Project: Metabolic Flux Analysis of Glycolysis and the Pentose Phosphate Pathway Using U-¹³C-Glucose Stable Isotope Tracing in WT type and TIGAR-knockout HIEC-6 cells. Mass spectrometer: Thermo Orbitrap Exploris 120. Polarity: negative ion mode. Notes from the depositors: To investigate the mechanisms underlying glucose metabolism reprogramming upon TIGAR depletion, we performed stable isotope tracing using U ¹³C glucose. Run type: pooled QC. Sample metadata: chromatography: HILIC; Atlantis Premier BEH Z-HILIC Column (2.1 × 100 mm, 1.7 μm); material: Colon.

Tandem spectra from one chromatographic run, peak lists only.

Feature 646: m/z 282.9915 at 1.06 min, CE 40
1. 100.934:9
2. 116.929:100
3. 192.960:2
4. 192.997:2
5. 201.072:8
6. 202.079:30
7. 203.087:33
8. 220.991:4
9. 236.987:3
10. 264.981:15
11. 282.992:9

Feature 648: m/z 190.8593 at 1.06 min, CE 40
1. 61.988:8
2. 123.298:4
3. 132.446:4
4. 144.866:100

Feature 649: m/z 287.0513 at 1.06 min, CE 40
1. 57.040:2
2. 86.066:2
3. 116.928:3
4. 185.164:3
5. 185.186:2
6. 201.071:26
7. 202.079:76
8. 203.087:76
9. 205.048:100
10. 287.051:27

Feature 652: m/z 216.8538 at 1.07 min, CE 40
1. 59.014:40
2. 61.988:5
3. 99.926:3
4. 116.929:77
5. 135.045:2
6. 174.992:11
7. 199.851:100
8. 199.876:3
9. 201.072:17
10. 202.079:45
11. 203.087:45
12. 216.854:60

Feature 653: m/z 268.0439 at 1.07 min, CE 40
1. 61.988:10
2. 116.928:11
3. 139.076:65
4. 166.051:3
5. 183.066:100
6. 183.087:3
7. 201.072:16
8. 202.079:51
9. 203.087:56
10. 249.981:3
11. 250.033:3
12. 268.044:7

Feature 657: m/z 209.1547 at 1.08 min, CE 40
1. 57.916:3
2. 99.926:4
3. 121.030:6
4. 134.895:7
5. 201.072:27
6. 202.079:94
7. 202.979:4
8. 203.087:100
9. 209.154:44

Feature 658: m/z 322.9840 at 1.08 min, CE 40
1. 67.898:2
2. 99.926:3
3. 116.929:100
4. 139.077:10
5. 183.066:8
6. 201.071:18
7. 202.079:61
8. 202.977:2
9. 203.087:64
10. 255.833:2
11. 304.974:2
12. 322.984:4

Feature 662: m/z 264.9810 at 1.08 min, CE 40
1. 96.960:35
2. 100.934:5
3. 139.076:24
4. 148.971:8
5. 164.965:6
6. 183.066:35
7. 192.960:10
8. 192.996:9
9. 201.072:26
10. 202.079:100
11. 203.087:92
12. 205.048:17
13. 236.988:6
14. 264.980:43

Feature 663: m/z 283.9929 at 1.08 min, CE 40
1. 100.934:5
2. 101.934:5
3. 116.929:76
4. 117.929:88
5. 183.067:5
6. 193.961:6
7. 193.998:3
8. 201.071:35
9. 202.079:100
10. 203.087:100
11. 221.993:5
12. 265.983:29
13. 283.995:14

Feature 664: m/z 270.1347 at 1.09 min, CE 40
1. 61.910:3
2. 195.140:4
3. 201.072:36
4. 202.079:99
5. 202.977:3
6. 203.087:100
7. 222.126:4
8. 270.135:10

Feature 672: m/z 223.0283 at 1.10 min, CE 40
1. 74.991:13
2. 75.990:4
3. 93.002:6
4. 96.067:3
5. 149.010:7
6. 150.010:10
7. 186.056:3
8. 201.072:30
9. 202.079:100
10. 202.978:4
11. 203.050:4
12. 203.087:100
13. 207.998:6

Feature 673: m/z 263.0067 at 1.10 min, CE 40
1. 142.925:5
2. 201.072:28
3. 202.079:100
4. 203.087:99
5. 205.048:52
6. 263.008:26

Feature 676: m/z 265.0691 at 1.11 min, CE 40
1. 96.960:39
2. 100.934:11
3. 139.076:21
4. 148.970:8
5. 183.066:39
6. 192.959:8
7. 192.997:8
8. 201.072:23
9. 202.079:97
10. 202.976:5
11. 203.087:100
12. 205.048:18
13. 220.992:4
14. 236.987:5

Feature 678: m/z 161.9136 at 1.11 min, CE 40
1. 59.014:4
2. 66.010:2
3. 115.921:100
4. 116.929:2
5. 117.929:39
6. 118.926:3
7. 120.032:2
8. 120.067:3
9. 143.926:7
10. 161.914:20

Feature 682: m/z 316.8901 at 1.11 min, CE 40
1. 59.014:4
2. 116.929:71
3. 176.895:6
4. 194.906:19
5. 198.060:3
6. 201.071:33
7. 202.079:89
8. 203.053:4
9. 203.087:100
10. 229.160:12
11. 298.880:5

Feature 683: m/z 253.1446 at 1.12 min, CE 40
1. 84.953:3
2. 92.944:3
3. 111.060:3
4. 201.071:35
5. 202.079:94
6. 203.087:100
7. 209.155:20

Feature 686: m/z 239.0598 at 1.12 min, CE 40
1. 59.014:6
2. 74.991:6
3. 91.022:8
4. 93.001:6
5. 116.929:29
6. 142.925:8
7. 149.010:4
8. 176.896:3
9. 194.906:23
10. 201.072:12
11. 202.079:38
12. 203.087:35
13. 223.000:2
14. 223.028:100

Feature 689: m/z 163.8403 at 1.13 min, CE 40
1. 61.989:6
2. 117.919:12
3. 123.953:5
4. 128.038:7
5. 163.841:100

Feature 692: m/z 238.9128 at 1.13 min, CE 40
1. 59.014:9
2. 74.991:9
3. 91.022:11
4. 93.002:3
5. 116.929:29
6. 142.925:7
7. 149.010:5
8. 176.896:5
9. 194.906:24
10. 201.072:11
11. 202.079:38
12. 203.087:37
13. 223.028:100
14. 238.912:6

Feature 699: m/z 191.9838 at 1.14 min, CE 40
1. 59.014:100
2. 61.989:17
3. 132.971:15
4. 145.866:20
5. 188.229:13

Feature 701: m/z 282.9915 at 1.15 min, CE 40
1. 100.934:9
2. 116.929:100
3. 131.066:2
4. 148.970:3
5. 201.072:20
6. 202.079:75
7. 203.087:81
8. 208.955:3
9. 236.986:4
10. 264.981:18
11. 282.992:12

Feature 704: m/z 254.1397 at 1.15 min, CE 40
1. 154.065:3
2. 167.072:16
3. 180.067:35
4. 197.069:8
5. 201.072:34
6. 202.079:98
7. 202.103:5
8. 202.977:5
9. 203.087:100
10. 238.255:3
11. 254.139:16

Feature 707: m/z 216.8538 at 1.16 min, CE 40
1. 59.014:89
2. 61.988:9
3. 99.926:6
4. 116.928:76
5. 174.993:26
6. 199.851:100
7. 201.071:29
8. 202.079:81
9. 203.086:84
10. 216.854:74

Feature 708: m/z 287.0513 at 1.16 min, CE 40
1. 57.019:3
2. 201.071:27
3. 202.058:2
4. 202.079:96
5. 202.977:3
6. 203.087:100
7. 205.048:34
8. 287.051:6

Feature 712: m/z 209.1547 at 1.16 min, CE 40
1. 99.926:4
2. 134.894:4
3. 188.111:3
4. 201.072:31
5. 202.057:3
6. 202.079:91
7. 203.087:100
8. 209.155:50

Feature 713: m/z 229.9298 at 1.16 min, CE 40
1. 94.125:3
2. 121.012:3
3. 144.941:3
4. 201.072:32
5. 202.079:100
6. 202.978:3
7. 203.032:4
8. 203.087:100

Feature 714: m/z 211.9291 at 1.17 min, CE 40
1. 59.014:14
2. 63.963:8
3. 64.970:12
4. 108.927:7
5. 141.002:8
6. 152.916:11
7. 167.928:33
8. 169.909:19
9. 185.940:23
10. 187.920:9
11. 201.072:25
12. 202.079:83
13. 202.102:5
14. 203.087:100

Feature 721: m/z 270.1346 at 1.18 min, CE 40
1. 80.008:3
2. 121.018:3
3. 139.077:6
4. 201.072:27
5. 202.079:100
6. 203.087:86
7. 207.103:4
8. 261.839:3
9. 270.135:10

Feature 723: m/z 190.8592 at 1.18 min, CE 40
1. 61.988:11
2. 120.713:5
3. 131.973:6
4. 144.867:100
5. 169.491:5

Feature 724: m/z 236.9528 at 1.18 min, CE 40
1. 59.014:100
2. 60.017:5
3. 116.929:47
4. 133.969:4
5. 177.958:5
6. 194.982:4
7. 201.071:19
8. 202.079:57
9. 203.087:61

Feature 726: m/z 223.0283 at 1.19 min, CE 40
1. 61.988:5
2. 74.991:7
3. 93.001:13
4. 148.930:3
5. 149.009:6
6. 150.011:9
7. 201.071:40
8. 202.079:94
9. 203.087:100
10. 207.997:9

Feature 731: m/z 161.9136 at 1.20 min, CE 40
1. 61.989:4
2. 112.918:2
3. 115.921:100
4. 116.929:3
5. 117.929:53
6. 118.927:4
7. 143.913:2
8. 143.924:9
9. 161.914:20

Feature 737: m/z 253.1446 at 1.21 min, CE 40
1. 201.072:26
2. 202.058:2
3. 202.079:85
4. 203.087:100
5. 209.155:23

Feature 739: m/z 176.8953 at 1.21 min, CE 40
1. 68.002:61
2. 116.928:82
3. 122.854:52
4. 176.896:100

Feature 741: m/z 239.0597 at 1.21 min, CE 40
1. 59.014:10
2. 61.988:3
3. 74.991:5
4. 91.022:14
5. 93.002:7
6. 116.929:25
7. 142.925:4
8. 149.010:4
9. 194.906:23
10. 201.072:11
11. 202.079:37
12. 203.087:41
13. 206.998:3
14. 223.029:100

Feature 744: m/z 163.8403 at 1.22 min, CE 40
1. 78.919:10
2. 90.010:5
3. 105.073:6
4. 119.924:7
5. 163.840:100

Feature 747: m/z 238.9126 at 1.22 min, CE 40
1. 59.014:11
2. 61.989:4
3. 74.991:11
4. 91.022:8
5. 116.929:26
6. 142.925:8
7. 149.010:4
8. 176.895:4
9. 194.906:18
10. 201.073:12
11. 202.079:44
12. 203.087:42
13. 223.028:100
14. 238.914:5

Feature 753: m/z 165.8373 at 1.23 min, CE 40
1. 79.957:13
2. 100.003:7
3. 108.045:18
4. 138.056:19
5. 165.837:100

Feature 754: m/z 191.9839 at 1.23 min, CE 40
1. 59.014:100
2. 61.988:16
3. 76.045:12
4. 91.061:11
5. 132.971:12
6. 145.865:18

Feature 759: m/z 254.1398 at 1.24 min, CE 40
1. 112.845:3
2. 167.072:14
3. 180.067:27
4. 197.070:5
5. 201.072:29
6. 202.079:100
7. 203.087:95
8. 210.159:5
9. 254.141:14

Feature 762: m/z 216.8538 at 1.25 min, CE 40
1. 59.014:100
2. 61.988:6
3. 90.936:3
4. 99.926:4
5. 116.929:58
6. 174.993:30
7. 199.851:77
8. 201.072:26
9. 202.079:93
10. 202.103:5
11. 203.087:86
12. 216.854:57

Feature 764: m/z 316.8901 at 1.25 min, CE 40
1. 59.014:4
2. 116.929:40
3. 194.907:10
4. 201.072:29
5. 202.079:99
6. 203.051:5
7. 203.087:100
8. 229.159:16
9. 298.882:4
10. 308.075:3

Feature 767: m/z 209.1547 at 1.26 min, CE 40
1. 96.903:3
2. 99.926:6
3. 115.076:3
4. 134.895:4
5. 155.188:3
6. 201.071:37
7. 202.056:7
8. 202.079:100
9. 203.050:4
10. 203.087:92
11. 209.154:48

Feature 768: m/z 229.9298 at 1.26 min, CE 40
1. 201.072:30
2. 202.056:3
3. 202.079:100
4. 203.087:86
5. 214.084:3

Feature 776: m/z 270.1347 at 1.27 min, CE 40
1. 124.089:3
2. 139.077:7
3. 201.071:29
4. 202.079:91
5. 202.977:4
6. 203.087:100
7. 270.137:8

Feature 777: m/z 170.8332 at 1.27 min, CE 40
1. 66.010:20
2. 119.024:11
3. 145.027:17
4. 170.833:100

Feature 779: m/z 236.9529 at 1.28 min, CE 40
1. 59.014:100
2. 60.017:7
3. 89.978:2
4. 99.926:3
5. 100.934:2
6. 116.929:48
7. 133.969:7
8. 162.917:3
9. 177.959:4
10. 192.985:4
11. 194.982:4
12. 201.071:19
13. 202.079:55
14. 203.087:49

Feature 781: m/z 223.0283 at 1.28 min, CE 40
1. 61.989:5
2. 74.991:12
3. 93.001:11
4. 149.011:5
5. 150.010:13
6. 171.945:3
7. 197.034:3
8. 201.072:40
9. 202.053:5
10. 202.079:100
11. 203.087:95
12. 204.219:4
13. 207.997:9

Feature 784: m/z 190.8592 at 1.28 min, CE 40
1. 61.988:10
2. 87.983:8
3. 96.896:5
4. 99.926:8
5. 131.974:9
6. 135.835:6
7. 144.867:100
8. 179.184:6

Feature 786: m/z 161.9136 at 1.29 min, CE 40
1. 115.921:100
2. 116.929:2
3. 117.929:49
4. 118.927:3
5. 143.925:10
6. 161.914:17

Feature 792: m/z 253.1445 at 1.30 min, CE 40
1. 50.986:3
2. 190.197:3
3. 201.072:31
4. 202.079:100
5. 202.980:3
6. 203.087:82
7. 209.155:24

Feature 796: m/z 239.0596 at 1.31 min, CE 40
1. 59.014:10
2. 61.989:3
3. 74.991:4
4. 91.022:9
5. 93.002:5
6. 115.921:4
7. 116.929:22
8. 142.925:4
9. 149.010:4
10. 194.906:18
11. 201.071:10
12. 202.079:39
13. 203.087:36
14. 223.028:100

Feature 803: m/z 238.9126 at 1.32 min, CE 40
1. 59.014:10
2. 74.991:8
3. 91.022:8
4. 93.002:3
5. 116.929:22
6. 142.925:4
7. 149.010:5
8. 176.896:3
9. 194.906:19
10. 201.072:12
11. 202.079:36
12. 203.087:35
13. 223.029:100
14. 238.914:4

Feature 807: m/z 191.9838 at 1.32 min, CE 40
1. 59.014:100
2. 59.017:13
3. 75.998:15
4. 132.972:14
5. 146.864:13

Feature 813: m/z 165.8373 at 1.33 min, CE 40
1. 61.988:11
2. 79.958:18
3. 108.046:14
4. 138.056:22
5. 148.949:9
6. 165.838:100

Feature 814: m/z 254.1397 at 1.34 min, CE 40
1. 167.071:11
2. 180.067:26
3. 197.071:5
4. 201.072:39
5. 202.057:3
6. 202.079:100
7. 203.087:94
8. 232.272:3
9. 254.141:11

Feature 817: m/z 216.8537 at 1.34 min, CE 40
1. 59.014:100
2. 61.989:3
3. 99.926:4
4. 116.928:43
5. 174.993:33
6. 199.851:53
7. 200.000:3
8. 201.071:31
9. 202.079:87
10. 203.050:3
11. 203.087:85
12. 216.854:38

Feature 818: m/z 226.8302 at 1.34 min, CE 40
1. 81.081:2
2. 99.926:77
3. 126.905:3
4. 201.072:24
5. 202.079:80
6. 202.978:3
7. 203.087:73
8. 226.830:100

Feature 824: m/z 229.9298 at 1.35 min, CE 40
1. 136.014:2
2. 201.072:25
3. 202.079:90
4. 203.087:100

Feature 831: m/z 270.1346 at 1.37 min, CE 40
1. 107.136:3
2. 139.076:4
3. 183.065:4
4. 201.071:28
5. 202.079:94
6. 203.087:100
7. 270.135:12
